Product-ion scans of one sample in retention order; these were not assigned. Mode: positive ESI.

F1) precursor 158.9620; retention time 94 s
{(144.081 12) (143.074 26) (142.062 12) (132.078 17) (131.068 19) (130.064 100) (129.058 12) (117.058 12) (116.048 12) (115.054 24)}

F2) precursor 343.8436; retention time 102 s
{(343.844 100) (288.150 12) (285.281 7) (244.167 14) (226.144 45) (198.149 25) (147.112 7) (130.086 4) (130.064 5) (110.070 19)}

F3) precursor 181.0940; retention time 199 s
{(181.097 94) (179.084 5) (153.100 16) (153.064 5) (125.070 100) (115.053 5) (114.089 5) (112.111 6) (98.058 9) (97.966 20)}

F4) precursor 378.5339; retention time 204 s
{(375.212 32) (350.689 29) (342.186 31) (341.682 38) (337.036 30) (261.125 71) (244.166 100) (233.128 59) (167.082 30) (129.100 35)}

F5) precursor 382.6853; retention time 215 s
{(341.682 23) (259.074 27) (244.165 100) (217.133 28) (196.060 27) (195.077 24) (185.092 15) (167.082 33) (147.112 19) (129.101 14)}

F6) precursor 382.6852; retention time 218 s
{(341.681 25) (259.074 28) (245.168 14) (244.165 100) (217.133 23) (196.060 27) (195.076 21) (167.081 39) (147.112 17) (102.053 16)}

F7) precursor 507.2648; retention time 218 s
{(507.265 100) (488.289 3) (314.170 3) (266.160 3) (244.165 22) (244.128 8) (217.117 3) (147.112 4) (129.101 6) (110.069 14)}

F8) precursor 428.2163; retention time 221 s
{(428.217 11) (423.217 11) (422.881 29) (422.214 100) (380.674 15) (380.171 40) (356.181 12) (324.655 9) (314.171 24) (217.118 33)}

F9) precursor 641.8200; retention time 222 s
{(641.822 94) (397.164 12) (380.175 7) (363.179 7) (314.172 100) (279.136 7) (261.182 8) (235.119 9) (217.118 26) (118.085 9)}

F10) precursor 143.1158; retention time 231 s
{(129.045 48) (128.048 46) (126.960 23) (117.943 27) (117.057 100) (116.922 22) (115.053 42) (104.055 23) (103.052 22) (95.046 23)}

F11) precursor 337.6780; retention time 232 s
{(261.124 14) (245.132 9) (244.129 98) (233.128 48) (227.102 20) (171.112 12) (147.075 61) (143.117 100) (136.075 31) (130.049 41)}

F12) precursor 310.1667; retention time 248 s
{(251.121 16) (245.168 16) (245.129 13) (244.165 100) (226.155 11) (217.133 24) (147.111 25) (129.101 19) (120.079 22) (104.051 92)}

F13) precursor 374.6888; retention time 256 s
{(245.169 11) (245.147 12) (244.165 100) (233.095 31) (217.133 21) (215.084 10) (185.092 32) (167.082 67) (147.111 19) (129.101 14)}

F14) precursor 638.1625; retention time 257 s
{(638.162 8) (636.343 9) (636.291 21) (635.284 56) (382.227 31) (342.184 21) (341.181 100) (314.171 38) (244.128 8) (217.118 14)}

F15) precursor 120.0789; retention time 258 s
{(120.079 19) (118.088 6) (117.056 5) (105.044 32) (103.052 100) (99.947 9) (95.046 17)}

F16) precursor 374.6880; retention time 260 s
{(245.167 12) (245.149 14) (244.165 100) (233.095 35) (217.133 20) (215.085 12) (185.092 35) (167.081 71) (147.111 18) (129.101 10)}

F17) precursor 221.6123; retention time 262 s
{(165.096 7) (164.093 100) (121.082 7) (120.079 73) (103.053 14)}

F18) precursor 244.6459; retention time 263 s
{(217.133 27) (172.112 17) (155.076 10) (154.072 96) (153.065 8) (148.075 7) (131.047 7) (121.082 11) (120.079 100) (98.058 14)}

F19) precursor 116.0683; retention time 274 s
{(105.044 14) (103.052 100) (95.047 11)}

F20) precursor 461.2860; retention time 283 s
{(461.287 11) (251.151 62) (223.155 57) (211.143 9) (183.149 13) (178.134 22) (152.081 15) (138.066 8) (129.100 11) (110.070 100)}

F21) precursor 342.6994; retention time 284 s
{(244.137 11) (243.134 100) (230.113 40) (215.139 45) (214.149 9) (213.087 49) (183.148 9) (133.059 21) (129.101 10) (116.069 14)}

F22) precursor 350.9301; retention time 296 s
{(350.930 100) (345.258 18) (344.929 25) (244.130 18) (215.139 19) (198.148 9) (185.163 8) (129.101 33) (120.079 22) (116.068 16)}

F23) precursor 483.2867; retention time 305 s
{(483.287 6) (474.783 5) (474.281 9) (417.739 7) (316.186 8) (308.197 5) (216.142 9) (215.139 100) (211.144 11) (183.149 8)}

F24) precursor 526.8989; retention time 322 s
{(526.900 100) (479.758 9) (302.151 4) (244.129 5) (230.114 9) (229.155 11) (215.139 5) (129.101 8) (120.080 4) (116.069 9)}

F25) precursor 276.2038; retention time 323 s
{(276.204 10) (274.193 24) (266.165 32) (202.114 31) (161.106 32) (145.084 10) (144.079 100) (129.101 33) (120.079 30) (116.070 21)}

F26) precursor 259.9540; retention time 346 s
{(259.954 11) (257.197 21) (251.856 9) (246.181 7) (245.846 11) (240.171 11) (188.142 6) (129.101 100) (120.079 13) (95.084 13)}

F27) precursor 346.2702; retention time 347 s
{(346.271 100) (340.928 5) (276.204 5) (257.197 4) (229.154 2) (226.143 3) (211.206 2) (198.148 3) (129.101 13) (95.084 2)}

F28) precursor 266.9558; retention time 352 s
{(266.956 33) (264.855 14) (257.196 13) (252.233 14) (231.157 10) (197.104 21) (129.101 100) (120.080 28) (115.084 8) (95.084 25)}

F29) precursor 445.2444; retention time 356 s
{(399.203 39) (383.229 80) (286.176 26) (263.139 39) (245.128 37) (235.144 87) (229.154 89) (217.133 28) (155.081 21) (136.074 100)}

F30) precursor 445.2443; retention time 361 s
{(399.203 39) (383.228 95) (286.176 27) (263.139 43) (245.128 29) (235.144 100) (229.154 100) (217.133 23) (155.081 19) (136.074 92)}

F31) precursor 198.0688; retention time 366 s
{(198.071 15) (182.084 75) (181.076 100) (170.083 15) (169.074 17) (155.069 16) (154.064 62) (130.065 10) (129.055 11) (98.056 10)}

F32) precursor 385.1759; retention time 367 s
{(385.179 22) (276.208 27) (266.162 23) (229.156 18) (181.097 23) (173.128 18) (136.075 17) (129.100 100) (120.079 24) (116.068 34)}

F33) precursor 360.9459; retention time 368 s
{(360.946 100) (355.942 2) (355.275 15) (354.943 16) (349.268 4) (340.926 2) (276.204 5) (257.197 3) (129.101 10) (97.100 1)}

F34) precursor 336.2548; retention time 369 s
{(336.256 12) (314.186 12) (296.196 14) (217.133 12) (199.145 18) (195.112 19) (183.131 35) (171.149 38) (132.101 58) (120.079 100)}

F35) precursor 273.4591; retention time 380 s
{(257.196 14) (252.231 41) (240.170 10) (235.206 19) (234.222 14) (144.080 34) (130.103 13) (129.101 100) (109.100 11) (95.084 20)}

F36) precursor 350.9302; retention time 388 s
{(350.930 100) (347.231 31) (267.207 44) (244.134 35) (239.212 55) (227.145 40) (226.143 93) (198.150 74) (147.074 29) (129.102 60)}

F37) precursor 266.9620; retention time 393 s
{(266.963 22) (264.853 31) (257.198 16) (252.231 13) (246.181 8) (245.846 13) (240.169 8) (141.103 7) (129.101 100) (95.083 12)}

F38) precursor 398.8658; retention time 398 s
{(284.184 10) (283.181 51) (244.165 13) (225.122 8) (190.087 15) (162.091 35) (144.079 9) (135.098 14) (134.095 100) (129.101 25)}

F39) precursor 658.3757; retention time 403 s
{(658.375 15) (583.326 32) (573.352 18) (524.318 15) (523.817 18) (455.266 17) (414.218 18) (245.112 100) (244.129 18) (229.154 17)}

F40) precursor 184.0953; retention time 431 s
{(136.952 26) (128.960 41) (128.937 31) (126.966 45) (118.941 24) (115.053 56) (114.048 22) (100.941 24) (100.930 41) (97.966 100)}

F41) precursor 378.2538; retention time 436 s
{(378.254 91) (288.203 10) (287.200 81) (244.147 9) (232.139 11) (231.137 100) (202.133 11) (127.073 15) (105.068 13) (104.060 24)}

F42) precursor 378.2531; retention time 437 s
{(378.254 100) (288.203 17) (287.200 77) (244.145 10) (232.139 14) (231.137 93) (129.101 16) (127.073 17) (105.068 21) (104.061 30)}

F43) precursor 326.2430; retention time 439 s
{(297.135 55) (295.141 61) (225.123 58) (215.107 100) (213.158 40) (185.165 97) (144.079 89) (142.098 50) (129.100 40) (105.069 61)}

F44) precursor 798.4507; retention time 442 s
{(798.454 57) (474.279 24) (473.276 90) (376.223 18) (326.186 44) (299.194 15) (298.191 100) (245.126 8) (217.132 7) (199.123 34)}

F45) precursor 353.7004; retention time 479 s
{(353.700 83) (258.160 24) (255.172 50) (232.133 41) (215.106 36) (159.045 20) (144.079 100) (142.086 98) (130.064 22) (114.089 74)}

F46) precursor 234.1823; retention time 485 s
{(215.106 66) (173.058 69) (159.044 61) (158.078 67) (154.061 47) (149.059 44) (118.064 89) (115.053 63) (105.068 69) (103.053 100)}

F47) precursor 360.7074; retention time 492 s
{(360.708 66) (272.176 20) (233.117 11) (232.133 21) (225.124 43) (217.129 14) (215.107 35) (159.044 22) (145.083 12) (144.080 100)}

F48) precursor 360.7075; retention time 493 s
{(360.708 89) (272.176 22) (267.162 10) (233.117 12) (232.133 17) (225.123 42) (217.129 12) (215.106 34) (159.045 18) (144.080 100)}

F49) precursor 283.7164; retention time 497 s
{(241.236 22) (240.232 100) (196.133 18) (158.059 20) (157.138 18) (144.079 20) (142.086 14) (134.095 11) (114.091 33) (100.110 69)}

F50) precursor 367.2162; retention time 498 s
{(367.217 100) (263.154 12) (144.080 10) (106.072 8) (105.068 84)}

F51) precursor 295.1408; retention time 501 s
{(295.140 17) (209.037 4) (146.086 7) (145.083 98) (144.080 100) (143.073 6) (117.069 6)}

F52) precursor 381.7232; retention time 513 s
{(302.179 54) (250.140 35) (246.140 38) (232.135 37) (215.106 100) (159.045 58) (155.117 48) (147.076 30) (147.041 30) (105.067 63)}

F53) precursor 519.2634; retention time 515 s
{(519.266 21) (331.169 25) (248.098 21) (177.112 47) (146.093 22) (133.084 100) (131.087 31) (124.080 45) (103.073 21) (102.066 59)}

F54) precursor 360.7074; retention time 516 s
{(360.706 75) (272.176 18) (232.137 15) (225.124 51) (217.130 13) (215.106 40) (172.107 13) (159.044 13) (144.079 100) (133.060 45)}

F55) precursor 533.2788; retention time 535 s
{(533.278 60) (345.183 100) (262.112 40) (216.107 20) (215.121 21) (177.112 21) (144.079 24) (133.084 46) (124.079 28) (109.074 23)}

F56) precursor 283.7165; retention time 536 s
{(208.086 92) (181.077 83) (165.980 67) (143.061 66) (135.081 78) (119.085 100) (117.068 58) (115.053 68) (114.091 55) (107.082 56)}

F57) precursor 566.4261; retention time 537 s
{(437.195 44) (177.112 31) (146.093 30) (133.085 100) (131.088 21) (124.080 35) (109.074 19) (103.074 16) (102.066 30) (101.057 18)}

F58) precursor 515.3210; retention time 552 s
{(515.324 27) (328.230 19) (327.228 100) (326.222 9) (244.153 5) (226.143 13) (144.080 7) (95.047 8)}

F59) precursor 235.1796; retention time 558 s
{(171.033 32) (155.059 32) (149.097 43) (137.868 31) (136.108 32) (134.095 31) (116.978 32) (113.963 39) (107.084 35) (105.069 100)}

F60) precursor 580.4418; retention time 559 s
{(580.445 30) (255.170 28) (196.134 40) (177.113 24) (142.086 67) (133.085 100) (131.088 18) (114.090 47) (109.074 24) (102.066 50)}

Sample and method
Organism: Xenorhabdus
Mass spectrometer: impact
Preparation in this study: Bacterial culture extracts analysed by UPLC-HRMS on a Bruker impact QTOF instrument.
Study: Xenorhabdus Photorhabdus GoetheUni
Tags: Xenorhabdus, Photorhabus
